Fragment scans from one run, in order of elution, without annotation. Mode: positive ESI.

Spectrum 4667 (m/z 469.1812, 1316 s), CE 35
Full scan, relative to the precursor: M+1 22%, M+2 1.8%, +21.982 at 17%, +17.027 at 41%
[325.3540,34] | [349.0744,57] | [415.2584,93] | [433.1803,406] | [451.1380,999]

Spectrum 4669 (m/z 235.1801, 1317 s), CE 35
[86.0609,999] | [87.0302,47]

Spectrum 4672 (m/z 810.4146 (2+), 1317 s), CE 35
[666.0460,131] | [680.0595,504] | [722.5899,118] | [736.5464,999] | [737.3868,111] |
[787.8730,113] | [1065.4099,85] | [1164.4719,178] | [1165.5021,119] | [1221.5193,87]

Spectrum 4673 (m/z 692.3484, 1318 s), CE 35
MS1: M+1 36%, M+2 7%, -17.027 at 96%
[331.0099,121] | [349.1221,63] | [476.4709,115] | [529.2132,75] | [602.7690,114] |
[638.4477,181] | [639.0617,224] | [656.4864,999] | [657.1989,650] | [674.9874,519]

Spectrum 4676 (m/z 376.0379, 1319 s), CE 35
[197.0812,64] | [307.9457,999] | [308.9095,51]

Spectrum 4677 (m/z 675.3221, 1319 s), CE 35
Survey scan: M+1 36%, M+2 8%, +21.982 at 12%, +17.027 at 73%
[331.1012,385] | [349.1520,523] | [367.2760,182] | [477.0654,137] | [495.0894,111] |
[511.0497,263] | [513.0323,97] | [529.1205,999] | [638.8074,260] | [656.9529,195]

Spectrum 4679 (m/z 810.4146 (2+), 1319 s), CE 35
[666.0065,184] | [679.7506,477] | [680.4153,133] | [722.5361,140] | [736.3088,999] |
[736.9499,173] | [787.7864,156] | [1065.3606,136] | [1164.4971,297] | [1221.4872,145]

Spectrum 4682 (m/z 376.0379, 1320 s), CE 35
[197.1319,34] | [307.9347,999] | [308.9535,57]

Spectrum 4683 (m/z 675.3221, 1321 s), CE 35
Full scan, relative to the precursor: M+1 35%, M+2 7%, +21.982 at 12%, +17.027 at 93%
[331.1842,386] | [349.1550,489] | [367.1928,186] | [477.0028,144] | [494.8929,122] |
[511.0916,236] | [513.1714,90] | [529.1329,999] | [638.9287,248] | [656.9083,198]

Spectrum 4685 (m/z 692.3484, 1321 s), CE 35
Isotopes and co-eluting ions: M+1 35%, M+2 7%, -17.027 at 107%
[331.1501,185] | [476.9866,174] | [602.7368,110] | [638.1752,165] | [638.9853,410] |
[656.3076,623] | [657.0126,999] | [659.2062,235] | [674.5014,167] | [675.1177,309]

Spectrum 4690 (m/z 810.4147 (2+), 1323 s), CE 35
[666.1185,203] | [679.7709,463] | [680.5045,416] | [736.3216,999] | [737.0504,720] |
[788.1119,282] | [1065.3860,119] | [1164.4624,274] | [1165.5189,177] | [1221.5098,144]

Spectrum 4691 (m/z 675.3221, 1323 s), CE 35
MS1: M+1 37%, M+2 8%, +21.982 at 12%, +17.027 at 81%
[331.1617,224] | [349.0438,141] | [367.2054,179] | [511.2771,80] | [513.3608,93] |
[529.2056,999] | [531.7424,62] | [622.2342,56] | [654.2792,54] | [657.1841,98]

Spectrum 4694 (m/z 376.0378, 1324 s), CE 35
[307.9149,999] | [309.0612,65]

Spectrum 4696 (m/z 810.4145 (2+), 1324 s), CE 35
[665.8316,135] | [666.5804,133] | [680.0837,758] | [722.6620,215] | [736.3431,999] |
[737.0078,750] | [788.0519,224] | [1164.4502,316] | [1165.5403,184] | [1221.4934,133]

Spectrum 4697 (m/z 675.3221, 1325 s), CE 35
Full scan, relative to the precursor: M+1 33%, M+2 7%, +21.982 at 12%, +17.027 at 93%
[331.1099,154] | [349.1822,440] | [367.1342,183] | [476.9912,144] | [510.9879,162] |
[513.3764,201] | [528.9821,999] | [629.3748,118] | [631.4426,202] | [657.1469,450]

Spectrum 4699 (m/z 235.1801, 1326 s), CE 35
[86.0338,999] | [87.0896,53]

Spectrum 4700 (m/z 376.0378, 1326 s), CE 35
[307.9543,999] | [308.9973,48]

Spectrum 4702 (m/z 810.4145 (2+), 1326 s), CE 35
[665.8170,138] | [680.0125,790] | [680.9837,126] | [722.6222,163] | [736.3326,999] |
[737.0771,699] | [788.0471,213] | [1065.4288,133] | [1164.5308,292] | [1165.5260,166]

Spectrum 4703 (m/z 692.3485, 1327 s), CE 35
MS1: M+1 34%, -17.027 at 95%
[313.2899,67] | [349.3696,62] | [492.9038,77] | [638.8071,120] | [656.0833,152] |
[657.0131,423] | [659.2291,999] | [660.3350,582] | [661.9309,129] | [674.9389,197]

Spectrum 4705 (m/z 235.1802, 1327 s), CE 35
[86.0087,999] | [87.1167,54]

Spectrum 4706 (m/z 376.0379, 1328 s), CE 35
[307.9488,999] | [308.9828,58]

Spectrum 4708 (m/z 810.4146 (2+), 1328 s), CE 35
[666.1364,220] | [680.0644,906] | [680.9266,165] | [722.7623,259] | [736.3819,999] |
[737.0355,859] | [787.8167,158] | [788.5337,156] | [1164.5127,313] | [1165.5420,185]

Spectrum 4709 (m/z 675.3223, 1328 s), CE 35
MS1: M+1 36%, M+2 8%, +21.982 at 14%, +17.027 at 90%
[313.1205,135] | [331.1837,315] | [349.0956,301] | [511.1929,112] | [511.9305,108] |
[513.2368,141] | [529.0123,999] | [637.3903,134] | [638.9285,158] | [657.3223,185]

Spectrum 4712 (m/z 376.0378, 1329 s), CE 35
[307.9497,999] | [309.0367,54]

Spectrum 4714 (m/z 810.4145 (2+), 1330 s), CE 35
[666.2668,137] | [679.7833,316] | [680.4937,301] | [722.5579,144] | [736.5930,999] |
[737.3932,141] | [788.4958,111] | [1065.3956,92] | [1164.5527,194] | [1165.5215,108]

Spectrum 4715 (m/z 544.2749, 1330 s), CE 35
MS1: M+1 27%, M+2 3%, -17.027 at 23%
[241.1517,133] | [283.1835,260] | [301.1393,547] | [318.3366,422] | [318.9723,999] |
[329.1365,145] | [347.0075,908] | [364.0181,270] | [364.9579,888] | [526.4421,474]

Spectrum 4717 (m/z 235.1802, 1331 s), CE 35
[86.0546,999] | [87.0453,48]

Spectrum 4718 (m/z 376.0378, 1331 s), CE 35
[307.9092,999] | [308.9542,48]

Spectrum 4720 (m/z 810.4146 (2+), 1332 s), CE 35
[666.0842,195] | [680.0046,871] | [723.0605,140] | [736.2810,999] | [737.0003,848] |
[788.0776,273] | [1065.3291,137] | [1164.4829,245] | [1165.4810,164] | [1221.4761,172]

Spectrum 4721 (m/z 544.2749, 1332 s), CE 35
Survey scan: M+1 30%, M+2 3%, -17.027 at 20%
[241.2056,198] | [283.1622,196] | [301.0155,380] | [318.0740,88] | [318.9159,999] |
[329.1928,94] | [347.0402,671] | [363.9739,241] | [364.9357,575] | [526.3644,538]

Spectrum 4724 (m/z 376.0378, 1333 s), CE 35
[307.9585,999] | [308.8886,76]

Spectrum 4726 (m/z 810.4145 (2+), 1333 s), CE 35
[666.1097,210] | [679.7550,462] | [680.5128,442] | [736.3436,999] | [737.0530,783] |
[787.8200,152] | [1065.4080,144] | [1164.4703,310] | [1165.5120,176] | [1221.5002,142]

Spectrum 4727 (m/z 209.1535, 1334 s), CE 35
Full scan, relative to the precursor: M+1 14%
[82.9846,74] | [107.0759,39] | [109.0599,74] | [123.0816,35] | [133.1619,43] |
[151.0332,871] | [167.1057,999] | [173.1902,31]

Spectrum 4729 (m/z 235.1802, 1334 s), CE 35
[86.0593,999] | [87.0251,57]

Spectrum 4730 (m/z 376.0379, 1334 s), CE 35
[307.9409,999] | [309.0326,58]

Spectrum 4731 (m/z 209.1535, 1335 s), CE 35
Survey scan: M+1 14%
[107.0915,37] | [109.1357,76] | [133.1437,40] | [149.1507,35] | [151.0932,904] |
[152.1633,51] | [167.0954,999] | [168.1704,84] | [173.1335,34]

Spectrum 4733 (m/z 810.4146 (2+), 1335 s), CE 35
[666.0391,166] | [679.9613,519] | [722.5508,143] | [736.4448,999] | [788.0360,173] |
[994.3834,55] | [1065.4496,106] | [1164.4727,258] | [1165.5291,73] | [1221.5161,135]

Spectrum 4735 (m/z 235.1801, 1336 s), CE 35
[86.0351,999] | [87.0434,51]

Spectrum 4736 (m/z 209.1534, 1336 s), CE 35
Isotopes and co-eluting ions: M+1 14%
[83.0057,88] | [107.1185,46] | [109.0803,85] | [123.0950,41] | [133.0868,43] |
[149.1795,38] | [151.0679,962] | [152.1179,55] | [167.0792,999] | [168.1395,83]

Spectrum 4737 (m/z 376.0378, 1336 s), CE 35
[307.9628,999] | [308.9453,44]

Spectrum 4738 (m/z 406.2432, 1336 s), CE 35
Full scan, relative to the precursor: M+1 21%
[151.1789,38] | [167.2138,38] | [209.1215,999] | [227.0555,211] | [388.7927,39]

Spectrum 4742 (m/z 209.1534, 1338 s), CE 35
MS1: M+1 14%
[83.0278,93] | [107.0921,37] | [109.0922,74] | [123.1378,37] | [133.1047,46] |
[151.0600,916] | [152.1226,64] | [167.0762,999] | [168.1935,95] | [173.1537,35]

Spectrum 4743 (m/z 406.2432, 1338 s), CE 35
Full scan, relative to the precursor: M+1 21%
[151.1138,37] | [167.1860,35] | [209.0792,999] | [227.0063,208] | [388.8195,36]

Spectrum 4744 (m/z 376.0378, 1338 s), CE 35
[307.9440,999] | [308.8873,39]

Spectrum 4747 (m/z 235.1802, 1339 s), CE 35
[86.0420,999] | [87.0483,49]

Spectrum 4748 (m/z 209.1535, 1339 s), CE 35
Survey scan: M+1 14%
[83.0126,85] | [109.0357,77] | [123.1175,38] | [133.1004,46] | [149.0789,45] |
[151.0793,901] | [152.1861,66] | [167.0848,999] | [168.1985,94]

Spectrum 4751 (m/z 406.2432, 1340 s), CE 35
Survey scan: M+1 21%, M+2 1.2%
[151.1888,44] | [167.1942,45] | [209.1197,999] | [226.9557,206] | [388.8410,43]

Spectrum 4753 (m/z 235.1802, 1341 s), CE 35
[86.0246,999] | [87.0698,50]

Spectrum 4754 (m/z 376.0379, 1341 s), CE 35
[307.9208,999] | [309.0386,58]

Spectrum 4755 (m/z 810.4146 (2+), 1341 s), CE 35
[666.5544,135] | [679.8489,569] | [680.5396,386] | [722.3928,129] | [736.3657,999] |
[737.0407,804] | [788.5769,166] | [1164.5376,320] | [1165.5264,183] | [1221.5378,141]

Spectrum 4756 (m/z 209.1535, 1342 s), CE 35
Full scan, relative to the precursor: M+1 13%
[83.0147,77] | [107.1312,33] | [109.0859,66] | [151.0573,775] | [167.0440,999] |
[173.1180,38] | [191.1102,35]

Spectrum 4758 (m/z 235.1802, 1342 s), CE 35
[86.0629,999] | [87.1367,51]

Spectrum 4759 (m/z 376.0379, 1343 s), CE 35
[307.9464,999] | [308.8960,53]

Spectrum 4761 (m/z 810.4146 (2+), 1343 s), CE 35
[666.0460,116] | [680.0186,506] | [722.3508,80] | [736.5674,999] | [737.4409,99] |
[788.0408,149] | [793.5607,80] | [1164.4756,194] | [1165.4980,112] | [1221.4398,87]

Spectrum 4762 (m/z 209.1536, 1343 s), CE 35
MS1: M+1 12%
[83.0675,78] | [107.0374,34] | [109.0863,70] | [123.0708,43] | [133.1350,47] |
[149.1671,31] | [151.1789,855] | [167.0777,999] | [173.1546,36] | [191.1728,43]

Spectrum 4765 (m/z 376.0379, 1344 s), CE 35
[307.9597,999] | [309.0332,53]

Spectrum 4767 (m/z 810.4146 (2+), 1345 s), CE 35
[665.8505,163] | [666.5877,139] | [680.0163,939] | [680.9930,146] | [736.2732,999] |
[737.0206,863] | [788.0537,245] | [1065.4255,152] | [1164.4347,298] | [1165.4792,184]

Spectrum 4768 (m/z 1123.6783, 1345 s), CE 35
[994.5520,64] | [1037.5620,44] | [1065.5552,999] | [1095.5619,34] | [1105.5538,243]

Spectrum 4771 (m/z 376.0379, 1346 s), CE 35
[307.9197,999] | [309.0555,63]

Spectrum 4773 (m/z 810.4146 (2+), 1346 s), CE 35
[666.4543,88] | [679.8479,374] | [680.5324,258] | [722.3422,91] | [736.5760,999] |
[737.4262,151] | [787.8373,107] | [788.5727,90] | [1164.4568,198] | [1165.4827,114]

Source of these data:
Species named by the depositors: Cucurbita maxima
Mass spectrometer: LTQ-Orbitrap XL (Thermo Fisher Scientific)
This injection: tissue: fruit; organism: Cucurbita maxima; isolate: KDRI2022_SE67_CM0001; treatment: boiled
Dataset: LC-MS analysis of boiled squash
